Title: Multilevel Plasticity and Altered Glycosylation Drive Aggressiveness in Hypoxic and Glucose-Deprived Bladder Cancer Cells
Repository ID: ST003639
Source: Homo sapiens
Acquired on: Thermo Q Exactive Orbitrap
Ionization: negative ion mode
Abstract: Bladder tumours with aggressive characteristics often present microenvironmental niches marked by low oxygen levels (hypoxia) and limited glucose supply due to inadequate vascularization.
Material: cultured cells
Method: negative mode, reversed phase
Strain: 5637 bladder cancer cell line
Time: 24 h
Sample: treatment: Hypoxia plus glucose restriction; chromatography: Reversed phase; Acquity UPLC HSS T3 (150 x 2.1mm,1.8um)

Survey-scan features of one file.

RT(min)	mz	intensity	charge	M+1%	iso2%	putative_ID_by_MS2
1.07	257.8198	3.0e6	-	-	-
1.07	255.8229	3.0e6	-	-	-
1.07	259.8170	1.1e6	-	-	-
1.07	102.9559	9.9e5	-	-	-
1.07	154.8980	9.7e5	-	-	-
1.07	168.9486	9.6e5	-	-	-
1.07	228.0646	7.5e5	-	-	-
1.12	179.8416	1.7e6	-	-	-
1.12	164.9565	8.5e5	-	-	-
1.14	209.8339	4.4e6	-	-	-
1.14	177.8445	1.9e6	-	-	-
1.14	163.8464	1.6e6	-	-	-
1.14	203.8444	9.0e5	-	-	-
1.16	205.8398	1.4e7	-	-	-
1.16	207.8368	1.3e7	-	-	-
1.16	187.8734	2.7e6	-	-	-
1.16	125.8724	1.4e6	-	-	-
1.16	122.8933	1.3e6	-	-	-
1.16	127.8695	9.0e5	-	-	-
1.16	91.0026	7.4e5	-	-	-
1.18	189.8704	1.8e6	-	-	-
1.18	161.8494	1.5e6	-	-	-
1.20	197.9022	2.2e6	-	-	-
1.20	157.8625	1.3e6	-	-	-
1.20	219.8457	8.5e5	-	-	-
1.23	215.8687	2.6e6	-	-	-
1.23	199.8994	7.1e5	-	-	-
1.23	241.8926	6.3e5	-	-	-
1.25	217.8658	1.7e6	-	-	-
1.29	306.0776	4.1e7	1	10	4
1.29	135.0305	2.6e7	1	6	-
1.29	178.9202	3.7e6	-	-	-
1.29	213.8894	3.5e6	-	-	-
1.29	147.0293	3.1e6	-	-	-
1.29	328.0596	3.0e6	-	-	-
1.29	128.0346	2.8e6	-	-	-
1.29	215.8865	2.4e6	-	-	-
1.29	111.0191	2.0e6	-	-	-
1.29	214.8972	1.9e6	-	-	-
1.29	359.9973	1.8e6	-	-	-
1.29	362.0521	1.7e6	-	-	-
1.29	346.0570	1.5e6	-	-	-
1.29	188.9491	1.5e6	-	-	-
1.29	358.9894	1.3e6	-	-	-
1.29	216.8943	1.3e6	-	-	-
1.29	180.9172	1.1e6	-	-	-
1.29	146.9824	1.1e6	-	-	-
1.29	90.0267	1.1e6	-	-	-
1.29	233.9473	8.4e5	-	-	-
1.29	662.1047	8.4e5	-	-	-
1.29	159.8597	8.2e5	-	-	-
1.29	157.0114	8.2e5	-	-	-
1.29	395.9738	8.1e5	-	-	-
1.29	148.0432	7.8e5	-	-	-
1.29	171.0076	7.4e5	-	-	-
1.29	404.0446	7.3e5	-	-	-
1.29	323.0297	6.6e5	-	-	-
1.31	180.0664	2.1e6	-	-	-
1.31	320.0633	1.4e6	-	-	-
1.31	176.9983	1.2e6	-	-	-
1.31	218.9826	1.1e6	-	-	-
1.31	302.0528	6.4e5	-	-	-
1.36	172.8676	1.4e6	-	-	-
1.36	115.0028	8.0e5	-	-	-
1.46	130.0866	4.4e6	1	7	-
1.46	276.0185	1.2e6	1	8	-
1.46	282.0853	6.9e5	-	-	-
1.49	267.0744	6.4e6	1	11	-
1.49	117.0185	2.4e6	1	4	-
1.49	229.8746	6.3e5	-	-	-
1.55	207.9312	3.5e6	-	-	-
1.64	179.9360	7.5e5	-	-	-
1.66	196.8942	8.9e5	-	-	-
1.75	164.0713	1.3e7	1	10	-
1.75	310.0030	1.7e6	-	-	-
1.75	294.0307	9.8e5	-	-	-
1.75	232.0595	7.3e5	-	-	-
1.79	115.0392	6.5e5	-	-	-
1.81	218.1036	6.1e6	1	9	-
1.92	239.9038	1.1e6	-	-	-
1.92	307.8570	8.4e5	-	-	-
1.97	342.0888	2.9e6	-	-	-
1.99	203.0826	4.6e6	-	-	-
2.01	198.0327	5.9e7	1	10	32
2.01	178.9775	2.3e7	1	4	1
2.01	150.9823	8.4e6	1	2	-
2.01	343.9641	4.7e6	1	13	30
2.01	327.9918	2.5e6	-	-	-
2.01	206.9728	2.0e6	-	-	-
2.01	266.0211	1.9e6	-	-	-
2.01	333.9354	1.4e6	-	-	-
2.01	360.9546	9.2e5	-	-	-
2.01	335.9325	9.2e5	-	-	-
2.01	342.9563	9.0e5	-	-	-
2.01	329.9888	8.0e5	-	-	-
2.01	342.9672	6.6e5	-	-	-
2.03	256.9558	1.7e6	-	-	-
2.03	145.0500	7.4e5	-	-	-
2.14	277.1235	6.8e5	-	-	-
2.36	159.0658	9.0e5	-	-	-
2.41	165.0189	2.7e6	1	9	-
2.54	186.1135	1.4e6	-	-	-
2.60	209.0457	8.7e6	1	11	-
2.69	131.0707	7.6e5	-	-	-
2.71	173.0817	3.7e6	1	8	-
2.76	159.1022	1.4e6	1	9	-
2.80	210.9498	6.1e5	-	-	-
2.89	171.0660	1.2e6	1	9	-
2.89	200.1292	7.5e5	-	-	-
2.93	353.0501	1.2e6	1	18	-
3.04	157.0865	8.1e5	1	11	-
3.15	187.0975	8.3e6	1	10	-
3.17	226.0279	1.9e6	1	11	32
3.26	240.0438	1.1e6	-	-	-
3.28	250.9083	1.2e6	-	-	-
3.28	195.9679	8.0e5	-	-	-
3.30	228.9606	6.2e6	-	-	-
3.30	182.9545	6.7e5	-	-	-
3.34	214.1451	2.6e6	1	11	-
3.34	249.0329	1.4e6	1	13	-
3.41	145.0864	3.8e6	1	9	-
3.43	121.0287	1.4e6	1	8	-
3.45	103.9193	1.4e6	-	-	-
3.48	252.9465	6.4e5	-	-	-
3.58	132.9911	1.4e6	-	-	-
3.61	182.9883	3.5e7	1	3	-
3.61	112.9847	1.5e7	1	2	-
3.61	228.9944	7.1e6	1	5	-
3.61	245.9848	3.4e6	1	3	-
3.61	366.9857	1.1e6	-	-	-
3.61	296.9824	9.5e5	-	-	-
3.69	201.1132	1.0e6	-	-	-
3.71	159.1022	1.9e6	-	-	-
3.71	230.1401	1.7e6	1	13	-
3.74	171.1023	1.1e6	1	11	-
3.76	138.0190	1.5e6	1	7	-
3.76	168.1026	1.1e6	-	-	-
3.84	228.1608	4.3e6	1	13	-
3.89	306.9385	7.3e5	-	-	-
3.91	307.8679	6.3e5	-	-	-
3.93	325.8550	7.9e5	-	-	-
3.95	168.8867	2.4e6	-	-	-
4.06	190.9283	8.6e6	-	-	-
4.17	159.1022	8.2e5	-	-	-
4.21	308.8648	1.9e6	-	-	-
4.21	102.9478	1.4e6	-	-	-
4.24	146.9380	7.4e6	-	-	-
4.26	211.0977	1.1e6	1	11	-
4.26	215.1290	9.1e5	-	-	-
4.39	242.1766	3.1e7	1	14	1	C13H24NO3-
4.39	342.1019	1.2e6	-	-	-
4.39	183.0045	8.0e5	-	-	-
4.39	372.1353	7.2e5	-	-	-
4.43	171.1023	2.5e6	1	9	-
4.43	104.9271	8.3e5	-	-	-
4.47	173.1180	6.2e5	-	-	-
4.54	401.0891	1.0e6	1	22	-
4.58	152.0347	6.5e5	-	-	-
4.60	320.8873	3.1e6	-	-	-
4.69	351.2189	4.8e6	1	21	-	C20H31O5-
4.80	337.8777	8.0e5	-	-	-
4.84	146.9380	7.2e6	-	-	-
4.91	251.0965	3.5e6	1	12	4
4.95	173.1180	1.0e6	1	10	-
5.04	240.9113	3.3e6	-	-	-
5.04	236.9797	1.1e6	-	-	-
5.06	183.1025	9.0e5	1	13	-
5.08	209.0854	1.8e6	1	8	-
5.10	221.0822	1.8e6	1	13	-
5.17	297.1717	6.9e5	1	19	-
5.19	310.8585	7.3e5	-	-	-
5.24	484.2697	1.7e7	1	23	4	LPC 12:0, C20H42NO7P [M+HCOO]-
5.24	241.8995	6.8e6	-	-	-
5.24	216.8772	5.2e6	-	-	-
5.24	501.2601	1.4e6	1	22	-
5.24	180.9187	1.3e6	-	-	-
5.24	474.2410	1.1e6	-	-	-
5.24	223.9122	7.9e5	-	-	-
5.24	630.2009	7.7e5	1	30	-
5.26	224.9091	6.6e6	-	-	-
5.26	212.8848	1.0e6	-	-	-
5.26	215.8806	6.2e5	1	16	17
5.30	195.9059	1.2e6	-	-	-
5.34	299.1986	1.6e6	1	14	-
5.43	153.8994	2.6e6	-	-	-
5.43	243.1607	9.5e5	-	-	-
5.45	484.2692	9.0e7	1	23	4	LPC 12:0, C20H42NO7P [M+HCOO]-
5.45	197.8898	6.5e6	-	-	-
5.45	501.2599	5.9e6	1	21	4
5.45	474.2409	5.1e6	1	23	31
5.45	207.9187	3.2e6	-	-	-
5.45	424.2484	3.0e6	1	20	3
5.45	923.5419	2.8e6	1	44	12
5.45	584.1948	2.2e6	1	25	5
5.45	152.9780	2.2e6	-	-	-
5.45	630.2007	2.2e6	1	25	7
5.45	170.8705	2.2e6	-	-	-
5.45	614.2281	2.1e6	1	26	-
5.45	126.8802	1.9e6	-	-	-
5.45	180.8994	1.8e6	1	7	34
5.45	552.2574	1.6e6	1	24	-
5.45	136.9091	1.6e6	-	-	-
5.45	180.9732	1.3e6	-	-	-
5.45	128.8773	1.1e6	-	-	-
5.45	230.9564	9.4e5	-	-	-
5.45	155.8965	8.1e5	-	-	-
5.45	629.2041	6.9e5	-	-	-
5.45	601.1837	6.1e5	1	27	-
5.47	199.8868	2.1e6	-	-	-
5.47	123.9012	1.3e6	-	-	-
5.47	163.9284	1.3e6	-	-	-
5.50	187.8609	1.7e7	-	-	-
5.50	189.8579	1.0e7	1	3	16
5.50	141.8674	2.7e6	-	-	-
5.50	143.8645	1.8e6	-	-	-
5.50	239.0601	1.1e6	-	-	-
5.50	185.8655	1.0e6	-	-	-
5.50	294.9831	9.4e5	-	-	-
5.50	355.0299	9.3e5	-	-	-
5.50	159.8782	6.8e5	-	-	-
5.52	168.8867	3.2e6	-	-	-
5.52	270.2083	1.2e6	1	19	-	C15H28NO3-
5.52	186.8975	7.5e5	-	-	-
5.54	214.8802	1.7e7	-	-	-
5.56	170.8838	9.6e5	-	-	-
5.56	240.9027	9.2e5	-	-	-
5.58	194.9053	7.9e5	-	-	-
5.60	189.9314	1.8e6	-	-	-
5.63	146.9608	1.1e6	-	-	-
5.74	187.1338	6.3e5	-	-	-
5.87	143.1071	9.7e5	-	-	-
5.98	469.3661	1.2e6	1	32	-
6.00	293.1768	1.2e6	1	18	-
6.09	304.9153	1.5e6	-	-	-
6.18	319.8904	6.2e5	-	-	-
6.20	174.9558	1.6e7	1	4	1
6.20	145.9411	1.4e6	-	-	-
6.20	166.9240	6.1e5	-	-	-
6.26	242.9439	6.7e5	-	-	-
6.29	200.0119	6.2e5	-	-	-
6.40	191.9461	3.2e6	-	-	-
6.44	158.9781	2.7e6	-	-	-
6.46	279.1610	6.4e5	1	15	-
6.50	239.1294	2.5e6	1	14	-
6.50	288.9374	6.3e5	1	16	-
6.59	512.3011	6.3e5	1	28	-
6.59	327.2300	6.1e5	1	18	-
6.61	287.0823	2.2e6	1	12	-
6.61	459.2042	2.0e6	1	23	-
6.61	303.0546	1.8e6	1	13	-
6.61	157.1229	1.6e6	1	9	-
6.61	310.0161	6.7e5	-	-	-
6.70	194.0821	3.0e6	1	12	-
6.77	242.0828	4.0e6	1	15	-
6.99	255.2336	1.3e6	1	17	-
6.99	444.3345	8.7e5	1	28	-
7.05	459.2040	6.9e5	1	25	-
7.12	164.9269	1.9e6	-	-	-
7.21	210.8674	1.2e6	-	-	-
7.21	281.2495	6.6e5	1	20	-
7.29	225.9269	7.6e5	-	-	-
7.36	500.2800	1.4e6	1	28	-
7.38	171.1387	9.6e5	1	11	-
7.38	301.0979	7.6e5	-	-	-
7.38	313.0796	7.0e5	-	-	-
7.40	588.3328	6.8e5	1	35	-	LPC 20:4, C28H50NO7P [M+HCOO]-
7.51	213.8833	1.3e6	-	-	-
7.51	208.9365	7.6e5	-	-	-
7.54	162.8386	5.6e6	-	-	-
7.56	158.9780	2.5e6	-	-	-
7.58	540.3325	1.4e6	1	26	-
7.62	277.1453	1.0e6	1	19	-
7.62	168.8359	6.2e5	-	-	-
7.67	170.8329	8.7e5	-	-	-
7.76	452.2798	1.2e6	1	23	-	LPE 16:0, C21H44NO7P [M-H]-
7.76	183.8481	8.8e5	-	-	-
7.80	283.2651	1.3e6	1	19	-
7.80	472.3658	1.1e6	1	29	-
7.82	160.8416	6.9e6	-	-	-
7.82	162.8386	6.4e6	1	3	33
7.85	540.3325	5.1e6	1	28	5
7.89	478.2954	6.8e5	-	-	-
7.91	239.0678	2.8e6	1	10	-
7.91	158.9780	2.2e6	-	-	-
7.96	566.3482	1.9e6	1	30	6
7.98	132.8671	2.6e6	-	-	-
7.98	134.8646	2.3e6	-	-	-
7.98	136.8624	7.4e5	-	-	-
7.98	295.2287	6.5e5	-	-	-
8.00	388.1568	7.3e5	1	28	-
8.02	162.8386	5.8e6	-	-	-
8.11	478.2953	3.0e6	1	28	4	LPE 18:1, C23H46NO7P [M-H]-
8.13	436.2846	2.6e6	1	22	-
8.13	233.1550	9.7e5	1	18	-
8.20	566.3481	4.1e6	1	32	6	LPC 18:1, C26H52NO7P [M+HCOO]-
8.20	343.2288	1.1e6	1	23	-
8.24	250.1454	2.4e6	1	15	-
8.24	155.8736	1.6e6	-	-	-
8.24	319.2288	1.4e6	1	23	-
8.31	158.9780	1.8e6	-	-	-
8.35	188.8611	8.5e5	-	-	-
8.42	186.8639	1.3e6	-	-	-
8.44	146.9652	8.7e6	-	-	-
8.44	345.2445	1.1e6	1	25	-
8.71	130.9914	5.6e6	-	-	-
8.76	804.5792	9.1e5	1	47	14	PC 34:1, C42H82NO8P [M+HCOO]-
8.78	199.1703	1.5e6	1	13	-
8.78	776.5477	1.0e6	1	49	-
8.78	165.0404	6.7e5	-	-	-
8.80	182.9883	1.3e7	-	-	-
8.83	228.9944	2.6e6	-	-	-
8.94	250.1454	5.2e6	1	15	-
8.96	209.9491	8.4e5	-	-	-
9.07	480.3111	1.8e6	1	26	4
9.07	263.1660	6.5e5	1	16	-
9.10	118.9174	6.6e5	-	-	-
9.21	568.3638	9.1e5	1	29	6
9.37	167.8363	8.5e5	-	-	-
9.39	169.8336	1.1e6	-	-	-
9.48	197.8079	2.2e6	-	-	-
9.48	195.8108	1.7e6	-	-	-
9.48	464.3159	1.1e6	1	27	-
9.48	199.8049	1.0e6	-	-	-
9.71	301.2181	8.9e6	1	22	2
9.84	146.0102	2.3e6	-	-	-
9.93	239.0601	6.7e5	-	-	-
9.96	271.2287	1.6e6	1	17	-	C16H31O3-
9.98	146.0101	2.5e6	-	-	-
9.98	227.2019	1.6e6	1	16	-
9.98	144.9911	1.0e6	-	-	-
10.11	327.2339	2.4e7	1	24	3
10.11	283.2439	7.0e5	-	-	-
10.11	363.2108	6.6e5	-	-	-
10.14	146.0101	3.6e6	-	-	-
10.14	144.9911	1.4e6	-	-	-
10.23	146.0101	3.8e6	-	-	-
10.25	375.2764	9.3e5	1	23	-
10.29	303.2338	2.3e7	1	22	2
10.29	253.2179	2.3e6	-	-	-
10.29	158.9749	1.3e6	-	-	-
10.29	698.2890	1.2e6	1	38	-
10.29	681.2988	1.2e6	1	34	-
10.43	146.0101	5.6e6	-	-	-
10.43	329.2496	5.5e6	1	24	-
10.45	136.8910	6.1e6	-	-	-
10.45	279.2337	2.6e6	1	19	-
10.45	135.8940	2.1e6	1	4	-
10.45	375.2763	1.6e6	1	19	-
10.45	365.2474	1.2e6	1	20	32
10.45	172.0392	6.6e5	1	5	34
10.67	578.3500	8.1e5	1	32	-
10.70	305.2495	1.0e6	1	17	-
10.70	761.5562	9.8e5	1	44	11
10.76	544.4349	1.2e6	1	33	-
10.76	94.0036	9.6e5	-	-	-
10.76	123.0304	6.5e5	-	-	-
10.83	118.0038	1.9e6	-	-	-
10.83	265.1280	1.6e6	1	14	-
10.83	296.9823	8.3e5	-	-	-
10.85	265.1222	2.7e6	1	13	6
10.85	265.1721	2.2e6	1	13	-
10.85	135.9702	8.6e5	-	-	-
10.87	350.1265	1.7e6	1	14	4
10.87	132.8671	1.6e6	-	-	-
10.87	109.9987	1.5e6	-	-	-
10.87	139.0063	1.3e6	-	-	-
10.87	82.9530	1.1e6	-	-	-
10.87	117.9277	9.8e5	-	-	-
10.87	109.0034	7.9e5	-	-	-
10.89	265.1486	2.8e8	1	14	4
10.89	146.0101	1.5e7	-	-	-
10.89	245.9848	3.7e6	-	-	-
10.89	365.0742	8.9e5	1	18	-
10.89	123.0303	7.5e5	-	-	-
10.91	297.1537	1.3e6	1	20	-
10.91	305.2496	1.2e6	1	21	-
10.96	331.2651	7.6e5	1	22	-
11.00	134.8939	2.8e7	-	-	-
11.00	146.0101	1.5e7	-	-	-
11.00	136.8910	9.6e6	-	-	-
11.00	255.2335	8.2e6	1	17	-
11.00	161.9131	4.3e6	-	-	-
11.00	158.9749	3.3e6	-	-	-
11.00	135.8940	3.2e6	1	5	32
11.00	887.5189	2.1e6	1	47	39
11.00	132.8994	1.4e6	-	-	-
11.00	142.9232	8.2e5	-	-	-
11.00	914.5380	8.0e5	1	43	16
11.02	115.9198	5.9e6	-	-	-
11.02	117.9278	1.2e6	1	7	-
11.02	116.9201	6.7e5	-	-	-
11.09	116.9276	1.0e7	-	-	-
11.09	144.9911	3.5e6	-	-	-
11.09	158.9749	3.0e6	-	-	-
11.15	161.9131	3.1e6	-	-	-
11.17	112.9847	1.6e7	-	-	-
11.17	281.2494	8.7e6	1	19	2
11.20	82.9530	9.3e5	-	-	-
11.24	146.0101	1.9e7	-	-	-
11.26	139.0063	2.0e6	-	-	-
